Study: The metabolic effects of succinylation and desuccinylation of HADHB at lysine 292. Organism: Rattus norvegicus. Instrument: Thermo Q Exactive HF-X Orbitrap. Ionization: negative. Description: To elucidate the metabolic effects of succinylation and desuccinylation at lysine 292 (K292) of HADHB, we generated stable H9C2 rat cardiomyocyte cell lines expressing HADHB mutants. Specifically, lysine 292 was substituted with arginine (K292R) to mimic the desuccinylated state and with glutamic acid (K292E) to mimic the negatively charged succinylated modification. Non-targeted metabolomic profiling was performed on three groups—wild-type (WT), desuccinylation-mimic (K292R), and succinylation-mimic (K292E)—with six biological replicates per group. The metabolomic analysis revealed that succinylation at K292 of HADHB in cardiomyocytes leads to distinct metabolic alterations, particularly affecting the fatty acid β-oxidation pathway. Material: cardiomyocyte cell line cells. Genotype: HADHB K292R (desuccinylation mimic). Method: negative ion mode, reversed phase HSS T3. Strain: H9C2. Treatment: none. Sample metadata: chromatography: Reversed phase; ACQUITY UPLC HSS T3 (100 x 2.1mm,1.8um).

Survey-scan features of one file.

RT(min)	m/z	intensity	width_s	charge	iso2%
0.70	258.913	4.3e7	2	-	-
0.70	236.931	3.1e7	3	-	-
0.70	274.887	1.8e7	2	-	-
0.70	198.975	1.5e7	4	-	-
0.70	280.978	1.3e7	4	-	-
0.70	260.910	1.2e7	2	-	-
0.71	116.971	1.7e8	4	-	-
0.71	118.968	6.0e7	4	-	-
0.71	234.868	3.6e7	4	-	-
0.71	236.866	2.2e7	4	-	-
0.71	294.823	2.0e7	4	-	-
0.71	316.890	1.4e7	3	-	-
0.71	256.934	1.3e7	3	-	-
0.71	258.931	8.7e6	3	-	-
0.71	294.890	7.6e6	3	-	-
0.71	414.783	6.9e6	2	-	-
0.71	296.822	5.4e6	5	-	-
0.73	292.845	4.1e7	5	-	-
0.73	232.890	2.7e7	5	-	-
0.73	234.887	2.4e7	4	-	-
0.73	352.781	2.1e7	5	-	-
0.73	294.842	1.9e7	4	-	-
0.73	292.828	1.9e7	4	-	-
0.73	350.784	1.4e7	7	-	-
0.73	314.892	1.4e7	3	-	-
0.73	174.931	1.2e7	3	-	-
0.73	470.695	1.0e7	12	-	-
0.73	176.927	9.1e6	3	-	-
0.73	526.658	7.5e6	13	-	-
0.74	92.927	9.8e8	7	-	-
0.74	94.924	6.3e8	7	-	-
0.74	96.921	1.0e8	7	-	-
0.74	290.847	3.2e7	5	-	-
0.74	350.805	1.8e7	4	-	-
0.74	284.775	1.7e7	5	-	-
0.74	110.898	1.4e7	7	-	-
0.74	352.802	1.1e7	4	-	-
0.74	368.753	6.1e6	4	-	-
0.75	152.883	9.6e7	6	-	-
0.75	268.801	9.6e7	6	-	-
0.75	270.797	6.8e7	5	-	-
0.75	266.804	6.2e7	6	-	-
0.75	154.880	3.3e7	7	-	-
0.75	237.091	2.9e7	5	1	-
0.75	108.901	2.1e7	6	-	-
0.75	286.772	1.1e7	4	-	-
0.75	282.776	8.3e6	5	-	-
0.75	226.815	6.7e6	6	-	-
0.75	224.819	5.5e6	5	-	-
0.75	484.668	5.5e6	6	-	-
0.76	150.885	1.0e8	7	-	-
0.76	215.032	7.5e7	5	1	30
0.76	210.841	6.2e7	6	-	-
0.76	208.844	4.8e7	6	-	-
0.76	326.758	3.4e7	6	-	-
0.76	328.756	3.1e7	5	-	-
0.76	212.839	2.9e7	6	-	-
0.76	388.757	2.7e7	5	-	-
0.76	295.048	2.1e7	4	1	40
0.76	272.795	2.1e7	5	-	-
0.76	324.761	1.9e7	6	-	-
0.76	384.716	1.8e7	5	-	-
0.76	390.757	1.7e7	6	-	-
0.76	444.674	1.7e7	4	-	-
0.76	386.715	1.6e7	6	-	-
0.76	442.675	1.5e7	6	-	-
0.76	386.761	1.5e7	6	-	-
0.76	332.798	1.4e7	7	-	-
0.76	560.593	1.4e7	5	-	-
0.76	562.586	1.2e7	5	-	-
0.76	274.839	1.2e7	8	-	-
0.76	204.004	1.2e7	5	-	-
0.76	446.671	1.1e7	4	-	-
0.76	330.754	1.1e7	6	-	-
0.76	558.595	9.7e6	6	-	-
0.76	500.637	9.3e6	5	1	-
0.76	504.677	8.5e6	7	-	-
0.76	506.673	7.9e6	13	-	-
0.76	412.736	7.8e6	13	-	-
0.76	382.718	7.2e6	7	-	-
0.76	404.734	6.7e6	4	-	-
0.76	564.582	6.4e6	4	-	-
0.76	440.681	6.4e6	4	-	-
0.76	460.646	6.3e6	4	-	-
0.76	576.563	6.2e6	4	-	-
0.76	344.731	6.1e6	5	-	-
0.76	342.733	6.0e6	6	-	-
0.76	288.816	5.6e6	6	-	-
0.77	146.045	8.5e7	4	1	-
0.77	132.945	5.1e7	3	-	-
0.77	212.886	4.1e7	13	-	-
0.77	272.842	3.7e7	13	-	-
0.77	270.845	3.3e7	7	-	-
0.77	330.800	3.0e7	13	-	-
0.77	214.883	2.6e7	13	-	-
0.77	328.803	2.2e7	13	-	-
0.77	418.110	1.7e7	4	-	-
0.77	134.942	1.6e7	3	-	-
0.77	502.632	1.3e7	6	-	-
0.77	139.984	8.8e6	3	-	-
0.77	504.629	8.4e6	5	-	-
0.77	92.930	8.3e6	5	-	-
0.77	392.800	7.9e6	13	-	-
0.77	388.713	7.7e6	7	-	-
0.77	446.717	6.0e6	11	-	-
0.77	102.055	5.7e6	4	-	-
0.77	225.986	5.4e6	7	-	-
0.77	420.108	5.3e6	3	-	-
0.79	195.044	2.4e8	2	1	2
0.79	128.035	5.3e7	4	1	-
0.79	306.077	4.7e7	3	1	-
0.79	191.018	2.5e7	2	-	-
0.79	133.013	2.2e7	2	-	-
0.79	194.038	1.2e7	2	-	-
0.79	410.740	1.2e7	13	-	-
0.79	528.653	7.9e6	11	-	-
0.79	328.059	7.9e6	3	-	-
0.79	199.036	7.6e6	2	-	-
0.79	114.026	6.5e6	2	-	-
0.79	253.003	6.2e6	3	-	-
0.79	390.801	5.9e6	16	-	-
0.79	611.143	5.5e6	3	-	-
0.80	94.989	1.0e7	16	-	-
0.80	151.062	7.0e6	4	-	-
0.81	96.959	1.8e7	7	-	-
0.81	168.046	5.6e6	4	-	-
0.82	174.931	6.7e6	6	-	-
0.82	137.130	6.1e6	5	-	-
0.82	314.891	5.7e6	5	-	-
0.82	116.070	5.5e6	6	-	-
0.84	116.971	8.0e7	7	1	34
0.84	141.016	4.8e7	5	1	-
0.84	178.972	1.6e7	7	-	-
0.84	119.034	1.5e7	10	-	-
0.84	236.931	8.3e6	6	-	-
0.85	89.023	1.5e8	6	1	-
0.85	146.982	1.2e7	5	-	-
0.86	78.958	8.6e7	7	-	-
0.94	295.049	1.8e7	4	-	-
0.94	402.994	1.6e7	4	1	-
0.94	181.965	1.0e7	5	-	-
0.94	297.047	7.7e6	4	-	-
0.94	117.018	6.5e6	5	-	-
0.94	104.034	6.0e6	5	-	-
0.94	168.042	5.4e6	5	-	-
0.95	124.006	8.7e7	5	1	5
0.95	215.032	8.6e7	4	1	34
0.95	237.091	6.7e7	4	1	4
0.95	160.841	5.3e7	4	-	-
0.95	145.061	5.1e7	4	1	-
0.95	162.838	4.9e7	4	-	-
0.95	118.050	1.8e7	5	-	-
0.95	164.835	1.6e7	4	-	-
0.95	505.988	1.1e7	4	1	-
0.95	426.022	1.1e7	5	-	-
0.95	332.844	9.8e6	22	-	-
0.95	240.977	9.0e6	4	-	-
0.95	140.011	8.8e6	4	-	-
0.95	357.050	8.6e6	4	-	-
0.95	418.111	8.6e6	7	-	-
0.95	139.984	7.2e6	5	-	-
0.95	88.039	6.2e6	5	-	-
0.96	146.045	1.6e8	5	1	-
0.96	132.029	3.1e7	4	-	-
0.96	135.048	1.7e7	3	-	-
0.96	96.974	1.5e7	17	-	-
0.96	243.967	1.2e7	4	-	-
0.96	102.055	1.1e7	4	-	-
0.96	335.068	1.0e7	4	-	-
0.96	266.004	8.6e6	4	-	-
0.96	334.842	6.6e6	21	-	-
0.97	394.846	1.1e7	10	-	-
0.97	244.022	9.2e6	4	-	-
0.97	156.990	6.1e6	10	-	-
0.99	154.927	1.3e8	25	-	-
0.99	216.928	1.1e8	10	-	-
0.99	134.942	6.5e7	10	-	-
0.99	314.904	4.2e7	11	-	-
0.99	156.924	4.0e7	25	-	-
0.99	336.886	4.0e7	10	-	-
0.99	274.888	2.3e7	10	-	-
0.99	198.917	1.9e7	7	-	-
0.99	434.865	1.7e7	7	-	-
0.99	412.882	1.4e7	5	-	-
0.99	292.922	1.4e7	5	-	-
0.99	96.962	1.1e7	11	-	-
0.99	554.824	8.7e6	7	-	-
0.99	276.884	7.5e6	10	-	-
0.99	232.901	5.6e6	7	-	-
0.99	576.803	5.5e6	7	-	-
1.00	194.945	2.0e8	12	-	-
1.00	132.945	1.9e8	10	-	-
1.00	176.935	6.0e7	7	-	-
1.00	456.844	1.4e7	10	-	-
1.00	252.904	9.9e6	10	-	-
1.05	110.984	6.0e6	16	-	-
1.09	197.808	1.7e7	14	-	-
1.09	195.810	1.3e7	14	-	-
1.10	133.013	2.5e7	5	-	-
1.10	199.804	8.5e6	14	-	-
